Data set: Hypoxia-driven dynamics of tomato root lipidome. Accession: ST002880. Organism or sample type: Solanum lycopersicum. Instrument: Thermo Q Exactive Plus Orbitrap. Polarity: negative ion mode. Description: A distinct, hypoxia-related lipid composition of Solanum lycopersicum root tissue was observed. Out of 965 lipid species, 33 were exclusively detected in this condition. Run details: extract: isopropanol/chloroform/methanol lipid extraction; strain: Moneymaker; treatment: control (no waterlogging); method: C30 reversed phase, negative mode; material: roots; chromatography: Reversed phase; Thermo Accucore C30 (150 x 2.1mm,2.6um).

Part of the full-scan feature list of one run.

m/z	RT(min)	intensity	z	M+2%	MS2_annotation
317.169	2.43	1.1e7	1	4
431.162	2.43	1.0e6	1	-
502.206	2.43	9.6e5	1	-
511.264	2.46	1.0e6	1	-
465.258	2.51	8.8e6	1	3
625.241	2.51	1.1e6	-	-
579.251	2.51	1.1e6	1	8
149.936	2.54	9.5e5	-	-
369.207	2.57	1.1e6	1	-
474.023	2.65	1.0e6	1	-
371.223	2.67	1.0e6	1	-	C23H31O4-
353.212	2.70	4.0e7	1	3
158.974	2.83	1.6e7	-	-
339.200	2.86	1.9e6	1	5
337.206	2.86	9.8e5	1	-
115.919	2.89	2.6e7	-	-
469.286	2.89	9.8e6	1	6
331.185	2.89	6.0e6	1	5
144.922	2.91	1.7e7	1	2
132.922	2.91	9.1e6	-	-
100.932	2.91	6.1e6	-	-
485.281	2.91	5.7e6	1	6
116.920	2.91	3.1e6	-	-
193.926	2.91	3.0e6	-	-
145.923	2.91	2.1e6	-	-
192.928	2.91	1.8e6	-	-
133.922	2.91	1.0e6	-	-
113.925	2.94	1.3e6	-	-
165.978	2.97	1.5e7	-	-
540.331	3.05	9.7e6	1	6
112.984	3.10	1.7e7	-	-
158.974	3.18	2.2e7	-	-
452.278	3.18	1.2e7	1	4
112.984	3.23	2.1e7	-	-
134.893	3.23	5.3e6	-	-
187.097	3.23	3.6e6	1	-
173.081	3.23	2.3e6	1	-
369.244	3.23	2.2e6	1	6
145.050	3.23	2.1e6	-	-
136.890	3.23	1.8e6	-	-
